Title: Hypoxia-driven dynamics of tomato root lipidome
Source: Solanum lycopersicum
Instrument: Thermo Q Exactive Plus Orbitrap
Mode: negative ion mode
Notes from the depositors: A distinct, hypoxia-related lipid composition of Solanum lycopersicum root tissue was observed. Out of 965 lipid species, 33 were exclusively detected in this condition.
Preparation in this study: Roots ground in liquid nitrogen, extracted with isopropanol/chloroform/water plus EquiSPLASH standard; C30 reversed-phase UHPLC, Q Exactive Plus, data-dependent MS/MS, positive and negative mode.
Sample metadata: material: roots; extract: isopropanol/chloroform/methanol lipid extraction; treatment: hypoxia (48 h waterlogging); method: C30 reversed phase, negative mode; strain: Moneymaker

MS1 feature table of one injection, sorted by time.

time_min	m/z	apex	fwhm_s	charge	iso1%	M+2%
15.20	585.5292	5.7e4	12	1	26	-
15.20	814.5614	6.1e4	15	1	56	-
15.21	989.6415	2.4e5	12	1	61	18
15.22	584.5258	1.4e5	12	-	-	-
15.22	652.5133	1.4e5	13	1	39	-
15.22	113.0229	1.4e5	6	-	-	-
15.22	581.5262	9.3e4	12	-	-	-
15.25	649.5136	6.8e4	9	-	-	-
15.26	112.9801	1.3e5	11	-	-	-
15.29	112.9446	1.1e5	5	-	-	-
15.32	743.5427	3.0e5	26	1	25	-
15.32	180.9722	7.7e4	19	-	-	-
15.34	623.5044	3.2e5	9	1	45	-
15.34	863.5653	1.5e5	10	1	45	-
15.34	112.9444	1.1e5	5	-	-	-
15.34	127.0386	5.7e4	5	-	-	-
15.35	113.0228	1.5e5	4	-	-	-
15.37	248.9601	4.7e5	14	-	-	-
15.37	661.5052	8.5e4	6	1	43	-
15.37	977.6414	6.6e4	12	1	65	23
15.38	705.5119	7.9e4	7	1	48	-
15.41	149.9357	3.5e5	24	-	-	-
15.41	261.9140	9.7e4	13	-	-	-
15.41	197.9624	9.7e4	12	-	-	-
15.42	342.8549	1.2e5	13	-	-	-
15.42	341.8572	1.2e5	12	-	-	-
15.42	294.9502	7.0e4	9	1	11	-
15.42	158.9812	5.6e4	16	-	-	-
15.44	113.9875	4.9e5	22	-	-	-
15.48	145.9224	4.6e5	25	-	-	-
15.48	258.9007	3.8e5	10	-	-	-
15.48	200.8581	1.6e5	9	-	-	-
15.48	112.9801	1.6e5	13	-	-	-
15.48	136.8903	1.0e5	25	-	-	-
15.48	131.0337	9.1e4	174	-	-	-
15.48	158.9678	5.6e4	15	-	-	-
15.49	134.8933	3.5e5	24	-	-	-
15.49	259.9005	7.7e4	11	-	-	-
15.50	226.9780	3.8e5	13	-	-	-
15.50	112.9455	1.5e5	8	-	-	-
15.52	149.9357	3.5e5	100	-	-	-
15.52	844.6072	2.5e5	11	1	56	18
15.52	475.3791	1.4e5	12	-	-	-
15.52	699.4971	8.9e4	24	1	49	-
15.54	112.9457	1.4e5	3	-	-	-
15.55	112.9799	1.5e5	7	-	-	-
15.55	814.6055	7.5e4	12	1	51	14
15.59	113.0228	1.7e5	7	-	-	-
15.62	112.9461	1.1e5	3	-	-	-
15.63	738.5069	1.6e5	11	1	48	13
15.66	749.5337	2.1e5	14	1	48	-
15.67	113.0230	1.5e5	4	-	-	-
15.67	112.9801	1.3e5	10	-	-	-
15.68	642.5465	9.3e4	16	-	-	-
15.69	112.9458	1.2e5	3	-	-	-
15.69	932.6658	6.4e4	11	-	-	-
15.70	712.4911	7.5e4	11	-	-	-
15.71	113.0219	8.0e4	2	-	-	-
15.71	930.6594	3.4e5	11	1	67	-
15.72	769.5583	1.4e5	10	1	26	7
15.73	112.9806	1.3e5	9	-	-	-
15.75	768.5549	2.6e5	13	-	-	-
15.76	146.9223	8.4e4	40	-	-	-
15.79	113.9875	4.6e5	9	-	-	-
15.79	113.0238	1.1e5	6	-	-	-
15.80	112.9462	1.2e5	6	-	-	-
15.86	133.9223	2.5e5	19	-	-	-
15.86	113.0227	1.8e5	10	-	-	-
15.86	112.9807	1.7e5	7	-	-	-
15.86	112.9447	1.5e5	4	-	-	-
15.87	122.0233	5.8e4	155	-	-	-
15.88	187.0967	3.9e5	28	1	11	-
15.88	145.0494	3.6e5	91	1	7	-
15.88	173.0809	2.4e5	26	1	7	-
15.88	112.9800	1.8e5	11	-	-	-
15.88	159.0651	1.7e5	20	-	-	-
15.88	131.0337	1.6e5	31	-	-	-
15.88	117.0178	1.2e5	27	-	-	-
15.88	158.9897	1.0e5	100	-	-	-
15.88	221.0814	7.6e4	8	-	-	-
15.90	112.9456	1.7e5	4	-	-	-
15.90	279.0720	1.0e5	7	-	-	-
15.90	128.0340	9.0e4	56	-	-	-
15.90	271.2279	6.8e4	32	-	-	-
15.90	137.0232	6.3e4	196	-	-	-
15.92	117.9275	3.3e5	5	-	-	-
15.92	844.6072	2.6e5	12	-	-	-
15.93	113.0228	1.9e5	4	-	-	-
15.93	112.9802	1.6e5	7	-	-	-
15.94	112.9445	1.3e5	3	-	-	-
15.94	547.3615	1.2e5	57	-	-	-
15.94	101.9322	1.8e5	17	-	-	-
15.94	845.6106	1.4e5	13	1	28	-
15.94	158.9896	1.1e5	4	-	-	-
15.94	173.9252	6.8e4	82	-	-	-
15.94	157.0495	6.7e4	274	-	-	-
15.95	784.5401	5.7e4	13	-	-	-
15.96	666.5291	5.5e4	10	-	-	-
15.98	826.5605	1.0e5	16	1	33	-
15.98	589.4838	9.7e4	13	-	-	-
15.98	738.5500	8.5e4	12	-	-	-
16.04	112.9456	1.5e5	7	-	-	-
16.05	756.5555	1.1e5	11	1	41	20
16.06	186.1127	6.5e4	446	-	-	-
16.07	133.9223	2.9e5	4	-	-	-
16.07	856.6071	2.6e5	12	1	58	21
16.07	113.0235	2.2e5	5	-	-	-
16.07	271.0159	8.6e4	72	-	-	-
16.07	794.5706	6.8e4	8	1	48	26
16.07	277.1444	5.7e4	19	-	-	-
16.07	127.0387	5.6e4	17	-	-	-
16.09	832.6074	2.6e5	11	1	44	13
16.09	801.5733	2.0e5	12	1	56	-
16.10	112.9457	1.6e5	4	-	-	-
16.10	158.9896	1.0e5	9	-	-	-
16.12	113.0224	1.7e5	2	-	-	-
16.15	133.9223	2.7e5	4	-	-	-
16.17	112.9801	1.9e5	16	-	-	-
16.18	101.9400	6.0e4	56	-	-	-
16.20	112.9451	1.7e5	11	-	-	-
16.22	535.4155	2.1e5	10	1	37	8
16.22	112.9800	1.7e5	6	-	-	-
16.23	113.0230	2.2e5	4	-	-	-
16.24	334.8545	6.8e4	34	-	-	-
16.26	134.8933	3.9e5	31	-	-	-
16.26	828.5920	1.3e5	10	1	29	-
16.27	101.9322	2.3e5	35	-	-	-
16.27	112.9801	2.0e5	15	-	-	-
16.27	113.0234	1.8e5	2	-	-	-
16.27	112.9464	1.2e5	4	-	-	-
16.28	827.5899	2.6e5	11	-	-	-
16.28	136.8903	1.2e5	32	-	-	-
16.31	117.9177	2.3e5	37	-	-	-
16.32	336.8555	9.2e4	35	1	19	47
16.33	112.9809	1.5e5	7	-	-	-
16.33	256.9061	6.5e4	34	-	-	-
16.33	113.9248	3.9e5	38	-	-	-
16.33	112.9455	1.7e5	9	-	-	-
16.33	134.9205	8.7e4	58	-	-	-
16.33	102.9305	6.9e4	40	-	-	-
16.34	156.9799	4.7e5	62	-	-	-
16.34	200.8581	2.3e5	33	-	-	-
16.34	114.9326	2.1e5	61	-	-	-
16.34	259.9005	1.4e5	31	-	-	-
16.35	130.9277	1.5e5	38	-	-	-
16.35	303.8983	8.3e4	55	-	-	-
16.35	158.9673	6.2e4	6	-	-	-
16.36	158.9811	5.7e4	9	-	-	-
16.38	763.5495	7.3e4	12	1	50	-
16.38	333.8558	6.2e4	35	-	-	-
16.42	133.9223	2.9e5	16	-	-	-
16.43	146.9265	8.8e4	58	-	-	-
16.44	100.9245	1.8e5	12	-	-	-
16.44	213.9101	1.6e5	55	-	-	-
16.44	945.6777	5.7e4	10	1	56	-
16.45	146.9206	1.5e5	55	-	-	-
16.45	330.8568	5.6e4	34	-	-	-
16.46	113.0223	1.7e5	2	-	-	-
16.46	189.9203	4.1e5	75	-	-	-
16.46	113.9248	3.7e5	6	-	-	-
16.46	118.9228	3.1e5	59	-	-	-
16.46	130.9277	1.4e5	23	-	-	-
16.46	944.6748	1.2e5	8	-	-	-
16.46	158.9811	5.8e4	11	-	-	-
16.47	113.0233	2.0e5	3	-	-	-
16.49	112.9448	1.5e5	3	-	-	-
16.49	113.0222	1.3e5	2	-	-	-
16.49	158.9675	5.5e4	16	-	-	-
16.50	756.5548	2.4e5	11	1	47	-
16.50	160.9343	6.8e4	54	-	-	-
16.50	585.3774	6.4e4	8	1	45	-
16.54	133.9223	3.4e5	17	-	-	-
16.54	145.9300	1.7e5	77	-	-	-
16.54	112.9801	1.6e5	20	-	-	-
16.54	210.9158	9.6e4	41	-	-	-
16.54	199.8503	8.1e4	40	-	-	-
16.54	294.9502	7.6e4	21	-	-	-
16.54	158.9682	6.3e4	14	-	-	-
16.54	127.0387	5.8e4	7	-	-	-
16.54	798.5653	5.6e4	10	-	-	-
16.58	117.9177	2.0e5	44	-	-	-
16.58	113.0221	1.2e5	4	-	-	-
16.60	872.5808	5.5e4	8	-	-	-
16.62	113.0228	2.0e5	5	-	-	-
16.62	115.9593	5.7e4	15	-	-	-
16.63	127.0387	5.7e4	12	-	-	-
16.64	744.5552	5.6e4	11	1	56	-
16.65	693.5462	1.1e5	9	1	41	16
16.65	100.9245	1.6e5	5	-	-	-
16.65	112.9446	1.4e5	8	-	-	-
16.66	158.9897	1.1e5	22	-	-	-
16.67	827.5894	1.2e5	11	-	-	-
16.67	257.9084	6.6e4	68	-	-	-
16.68	112.9452	1.7e5	4	-	-	-
16.69	828.5910	6.2e4	10	-	-	-
16.72	180.9723	8.0e4	26	-	-	-
16.73	112.9800	1.9e5	9	-	-	-
16.73	112.9458	1.8e5	7	-	-	-
16.75	113.0220	1.4e5	2	-	-	-
16.75	157.0495	6.4e4	45	-	-	-
